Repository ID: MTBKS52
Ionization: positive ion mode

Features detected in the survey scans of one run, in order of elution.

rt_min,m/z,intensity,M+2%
4.77,373.135,1.6e1,-
4.78,186.962,1.9e1,-
4.79,111.988,1.1e1,-
4.79,498.282,3.0e1,-
4.79,112.018,1.5e1,-
4.80,113.967,4.5e1,-
4.81,596.188,4.8e1,-
4.81,565.163,2.6e1,-
4.81,115.966,1.1e1,-
4.82,207.073,5.7e1,-
4.83,854.146,4.1e1,-
4.83,758.371,2.6e1,-
4.83,809.440,1.0e1,-
4.83,385.160,8.1e0,-
4.84,855.142,5.2e1,-
4.84,624.285,3.6e1,-
4.84,1655.365,2.2e1,-
4.84,158.001,8.6e0,-
4.85,1601.449,4.4e1,-
4.85,833.223,3.3e1,-
4.85,1625.365,2.9e1,-
4.85,495.150,5.7e1,-
4.85,1293.389,3.8e1,-
4.85,209.162,1.2e1,-
4.86,793.201,3.9e1,-
4.86,1512.445,2.9e1,-
4.86,1233.354,2.4e1,-
4.86,1265.357,1.7e1,-
4.86,797.155,1.3e1,-
4.86,463.137,1.1e1,-
4.87,1595.349,5.1e1,-
4.87,1263.349,3.4e1,-
4.87,413.071,3.2e1,-
4.87,479.101,2.1e1,-
4.88,771.901,3.9e1,-
4.88,819.216,1.5e1,-
4.89,827.149,2.6e1,-
4.90,182.991,1.7e1,-
4.90,597.177,1.5e1,-
4.90,115.970,9.1e0,-
4.90,708.116,2.2e1,-
4.90,663.331,1.9e1,-
4.92,626.174,1.9e1,-
4.93,321.068,3.4e1,-
4.93,273.174,1.0e1,-
4.94,225.083,4.8e1,-
4.94,384.201,3.7e1,-
4.94,469.059,1.6e1,-
4.95,128.956,2.6e1,-
4.96,581.166,4.9e1,-
4.96,155.005,2.9e1,-
4.96,325.122,2.9e1,-
4.96,372.128,1.0e1,-
4.97,201.013,1.8e1,-
4.97,115.964,1.1e1,-
4.98,158.967,5.2e1,-
4.98,112.022,1.6e1,-
4.98,158.008,1.3e1,-
5.01,438.112,5.2e1,-
5.01,594.284,4.3e1,-
5.01,102.096,2.4e1,-
5.04,237.121,4.7e1,-
5.04,493.144,3.7e1,-
5.04,331.090,2.5e1,-
5.04,677.152,1.1e1,-
5.04,115.968,1.1e1,-
5.04,100.515,1.0e1,-
5.05,158.969,5.3e1,-
5.05,113.967,4.9e1,-
5.05,596.188,3.9e1,-
5.05,541.247,2.0e1,-
5.05,570.819,9.1e0,-
5.07,111.989,1.1e1,-
5.07,581.174,1.1e1,-
5.08,155.006,2.3e1,-
5.08,554.252,1.0e1,-
5.09,186.955,1.2e1,-
5.11,351.082,3.1e1,-
5.12,201.013,1.6e1,-
5.12,794.141,1.1e1,-
5.12,373.171,8.9e0,-
5.13,358.285,3.0e1,-
5.13,393.212,2.2e1,-
5.13,169.982,9.5e0,-
5.14,130.972,2.9e1,-
5.14,551.183,2.7e1,-
5.17,588.335,4.9e1,-
5.17,800.202,3.8e1,-
5.17,655.198,3.3e1,-
5.17,112.022,1.9e1,-
5.18,110.020,1.0e1,-
5.19,619.256,2.4e1,-
5.20,111.985,1.5e1,-
5.20,359.143,1.1e1,-
5.20,142.973,9.6e0,-
5.21,520.214,2.8e1,-
5.21,404.158,1.4e1,-
5.21,519.179,1.2e1,-
5.22,339.128,5.3e1,-
5.22,371.218,2.8e1,-
5.22,449.117,1.8e1,-
5.22,813.225,1.0e1,-
5.23,263.983,3.5e1,-
5.23,123.048,2.9e1,-
5.24,401.179,3.6e1,-
5.26,155.006,2.1e1,-
5.26,110.023,1.2e1,-
5.28,1351.346,4.8e1,-
5.28,591.101,8.4e0,-
5.28,1531.339,4.8e1,-
5.28,497.150,2.7e1,-
5.29,525.139,4.8e1,-
5.29,1040.214,2.7e1,-
5.29,589.092,2.5e1,-
5.29,111.988,1.2e1,-
5.30,592.064,4.9e1,-
5.30,469.049,2.8e1,-
5.30,1322.345,1.2e1,-
5.30,735.230,1.0e1,-
5.31,955.262,5.6e1,-
5.31,636.062,2.6e1,-
5.31,546.068,1.4e1,-
5.32,508.117,1.8e1,-
5.33,507.133,3.9e1,-
5.33,771.224,2.9e1,-
5.33,799.186,2.9e1,-
5.34,351.083,4.9e1,-
5.34,115.971,1.1e1,-
5.34,416.282,4.1e1,-
5.34,267.081,1.4e1,-
5.35,149.137,3.9e1,-
5.37,731.180,1.2e1,-
5.39,158.007,1.2e1,-
5.39,115.967,1.1e1,-
5.40,102.096,2.9e1,-
5.40,185.123,1.0e1,-
5.41,347.087,2.0e1,-
5.41,859.217,1.8e1,-
5.45,182.989,2.1e1,-
5.45,110.024,1.7e1,-
5.46,130.974,3.4e1,-
5.46,112.018,1.4e1,-
5.47,185.994,1.2e1,-
5.48,423.203,1.3e1,-
5.49,128.957,3.6e1,-
5.49,201.019,2.0e1,-
5.50,845.223,2.2e1,-
5.51,714.212,3.8e1,-
5.51,515.130,1.8e1,-
5.51,110.019,1.4e1,-
5.52,671.204,5.7e1,-
5.52,111.984,1.6e1,-
5.52,142.971,1.0e1,-
5.53,130.970,3.0e1,-
5.54,113.969,5.2e1,-
5.54,492.124,2.1e1,-
5.54,143.962,8.2e0,-
5.56,715.204,4.2e1,-
5.56,435.285,1.4e1,-
5.56,511.195,3.8e1,-
5.56,128.960,2.9e1,-
5.56,155.009,2.5e1,-
5.57,317.259,4.4e1,-
5.57,271.197,2.7e1,-
5.57,537.216,1.1e1,-
5.58,595.307,2.6e1,-
5.58,742.246,1.2e1,-
5.58,434.262,9.1e0,-
5.59,497.218,3.9e1,-
5.60,100.513,1.1e1,-
5.61,111.990,1.5e1,-
5.62,469.247,2.3e1,-
5.62,401.170,1.5e1,-
5.64,563.296,3.6e1,-
5.64,102.095,2.3e1,-
5.65,111.023,4.7e1,-
5.65,130.972,3.5e1,-
5.65,491.137,2.0e1,-
5.65,249.125,1.4e1,-
5.66,599.314,5.5e1,-
5.66,128.958,3.7e1,-
5.67,115.967,1.5e1,-
5.67,139.972,1.0e1,-
5.67,419.165,2.8e1,-
5.69,285.177,3.2e1,-
5.69,494.140,2.4e1,-
5.69,859.196,2.1e1,-
5.70,493.150,5.3e1,-
5.70,741.206,2.8e1,-
5.71,768.324,3.4e1,-
5.72,569.167,1.0e1,-
5.72,155.002,2.7e1,-
5.72,829.181,1.0e1,-
5.72,115.969,1.0e1,-
5.72,917.476,9.1e0,-
5.77,100.512,1.2e1,-
5.78,330.092,2.7e1,-
5.81,110.024,1.6e1,-
5.83,219.111,5.4e1,-
5.83,897.104,1.1e1,-
5.86,210.026,2.9e1,-
5.86,227.034,2.1e1,-
5.88,115.966,1.7e1,-
5.90,121.036,3.7e1,-
5.91,689.217,3.1e1,-
5.91,690.228,2.6e1,-
5.91,345.304,1.0e1,-
5.92,341.149,3.1e1,-
5.92,527.164,1.7e1,-
5.93,130.974,3.3e1,-
5.93,1027.319,2.2e1,-
5.95,687.210,3.5e1,-
5.96,801.250,2.0e1,-
5.96,102.093,1.8e1,-
5.96,802.243,1.1e1,-
5.98,745.217,4.0e1,-
5.98,128.958,3.1e1,-
5.98,741.209,2.2e1,-
5.99,211.142,4.7e1,-
5.99,570.354,1.8e1,-
6.01,411.049,9.1e0,-
6.02,111.987,2.0e1,-
6.02,632.159,1.4e1,-
6.03,700.215,5.6e1,-
6.04,186.963,2.4e1,-
6.05,155.002,3.1e1,-
6.05,599.132,2.8e1,-
6.05,155.005,2.8e1,-
6.07,182.988,1.7e1,-
6.09,201.015,2.4e1,-
6.09,139.984,1.4e1,-
6.11,823.338,1.0e1,-
6.12,691.243,2.2e1,-
6.12,865.260,1.8e1,-
6.12,158.010,1.1e1,-
6.13,111.989,1.6e1,-
6.13,493.157,1.2e1,-
6.13,631.171,1.2e1,-
6.14,155.009,2.6e1,-
6.14,100.514,1.9e1,-
6.14,241.899,8.1e0,-
6.16,112.022,2.8e1,-
6.16,114.976,8.6e0,-
6.16,117.965,8.1e0,-
6.19,110.021,1.6e1,-
6.20,102.097,2.4e1,-
6.20,823.371,2.1e1,-
6.21,201.018,1.7e1,-
6.22,659.207,3.0e1,-
6.22,139.991,9.2e0,-
6.22,128.955,3.8e1,-
6.22,643.177,1.6e1,-
6.22,115.084,1.3e1,-
6.22,227.031,1.2e1,-
6.23,185.991,1.8e1,-
6.25,130.972,3.8e1,-
6.27,110.026,1.3e1,-
6.30,399.212,4.7e1,-
6.30,161.140,4.0e1,-
6.30,714.305,3.9e1,-
6.30,715.302,2.9e1,-
6.30,169.981,1.3e1,-
6.31,613.159,2.8e1,-
6.31,197.157,2.7e1,-
6.32,186.965,3.3e1,-
6.32,437.304,1.9e1,-
6.32,457.117,3.9e1,-
6.32,463.305,2.6e1,-
6.32,182.992,2.1e1,-
6.33,100.514,1.4e1,-
6.33,139.998,1.2e1,-
6.34,442.280,3.4e1,-
6.34,714.297,3.0e1,-
6.34,185.994,1.7e1,-
6.36,275.216,8.3e0,-
6.37,201.015,2.0e1,-
6.38,521.290,2.4e1,-
6.38,801.244,1.2e1,-
6.38,548.304,3.0e1,-
6.39,255.218,4.4e1,-
6.39,111.988,1.5e1,-
6.39,115.969,1.5e1,-
6.39,100.510,1.2e1,-
6.40,130.974,3.0e1,-
6.42,102.093,2.5e1,-
6.42,110.023,1.6e1,-
6.42,1123.383,1.0e1,-
6.43,195.143,2.2e1,-
6.43,115.973,1.4e1,-
6.44,155.003,2.5e1,-
6.45,166.090,3.0e1,-
6.45,182.994,2.2e1,-
6.46,114.975,8.1e0,-
6.50,186.964,3.0e1,-
6.52,182.986,2.1e1,-
6.55,130.974,3.6e1,-
6.55,111.529,1.1e1,-
6.56,201.015,2.4e1,-
6.56,114.977,9.1e0,-
6.59,801.306,2.3e1,-
6.59,764.429,2.1e1,-
6.59,115.970,1.5e1,-
6.60,102.096,2.6e1,-
6.61,112.022,2.2e1,-
6.61,729.378,2.1e1,-
6.61,765.432,1.2e1,-
6.62,128.958,4.4e1,-
6.62,159.970,1.2e1,-
6.64,155.002,2.7e1,-
6.65,142.965,1.1e1,-
6.66,257.244,1.1e1,-
6.67,201.013,2.6e1,-
6.68,182.988,2.6e1,-
6.69,317.259,1.6e1,-
6.70,111.983,1.7e1,-
6.72,182.995,2.2e1,-
6.74,110.022,2.4e1,-
6.75,102.097,2.3e1,-
6.76,112.964,1.0e1,-
6.76,115.975,1.3e1,-
6.77,186.962,2.4e1,-
6.77,139.999,1.5e1,-
6.82,130.972,4.2e1,-
6.82,201.013,2.5e1,-
6.83,285.181,2.4e1,-
6.83,114.975,1.1e1,-
6.84,155.006,3.1e1,-
6.87,184.995,1.5e1,-
6.88,158.007,9.1e0,-
6.91,159.978,1.0e1,-
6.92,128.955,3.9e1,-
6.93,185.992,1.3e1,-
6.95,155.002,3.6e1,-
6.96,128.959,4.1e1,-
6.97,600.334,2.2e1,-
6.98,557.181,3.9e1,-
6.98,182.988,1.9e1,-
6.98,169.983,1.7e1,-
6.98,498.165,2.6e1,-
7.00,143.965,1.1e1,-
7.01,201.018,2.9e1,-
7.01,111.990,1.4e1,-
7.02,110.023,2.3e1,-
7.03,186.965,3.0e1,-
7.04,430.019,1.8e1,-
7.04,155.006,3.9e1,-
7.04,102.096,3.1e1,-
7.04,182.990,2.3e1,-
7.04,714.071,2.2e1,-
7.05,158.005,1.1e1,-
7.06,172.001,1.2e1,-
7.06,142.964,8.2e0,-
7.09,111.522,1.1e1,-
7.09,130.971,3.6e1,-
7.10,115.967,1.3e1,-
7.12,621.458,5.8e1,-
7.12,367.192,5.7e1,-
7.12,167.148,3.0e1,-
7.12,424.167,2.3e1,-
7.13,311.232,5.4e1,-
7.13,360.284,5.3e1,-
7.13,708.392,5.2e1,-
7.13,159.123,4.9e1,-
7.13,603.443,4.4e1,-
7.13,1091.520,2.8e1,-
7.13,239.189,2.5e1,-
7.13,717.382,2.2e1,-
7.13,692.364,2.2e1,-
7.13,328.257,1.8e1,-
7.13,719.385,1.8e1,-
7.13,214.158,1.2e1,-
7.13,391.151,1.0e1,-
7.13,908.297,1.0e1,-
7.14,621.444,3.0e1,-
7.14,1094.525,2.3e1,-
7.14,171.113,2.0e1,-
7.14,386.173,1.8e1,-
7.14,163.049,1.4e1,-
7.15,177.137,5.2e1,-
7.15,307.098,5.0e1,-
7.15,346.272,4.8e1,-
7.15,557.179,3.2e1,-
7.15,155.002,2.1e1,-
7.16,815.320,1.2e1,-
7.16,366.151,9.1e0,-
7.17,135.124,1.8e1,-
7.17,647.216,8.1e0,-
7.18,352.240,5.5e1,-
7.18,267.079,2.2e1,-
7.20,374.299,3.8e1,-
7.20,186.968,2.6e1,-
7.20,594.313,9.4e0,-
7.24,128.956,3.3e1,-
7.25,155.005,3.1e1,-
7.25,659.149,2.5e1,-
7.26,130.975,3.8e1,-
7.26,185.991,1.6e1,-
7.26,201.016,2.5e1,-
7.27,112.021,3.1e1,-
7.27,111.525,1.0e1,-
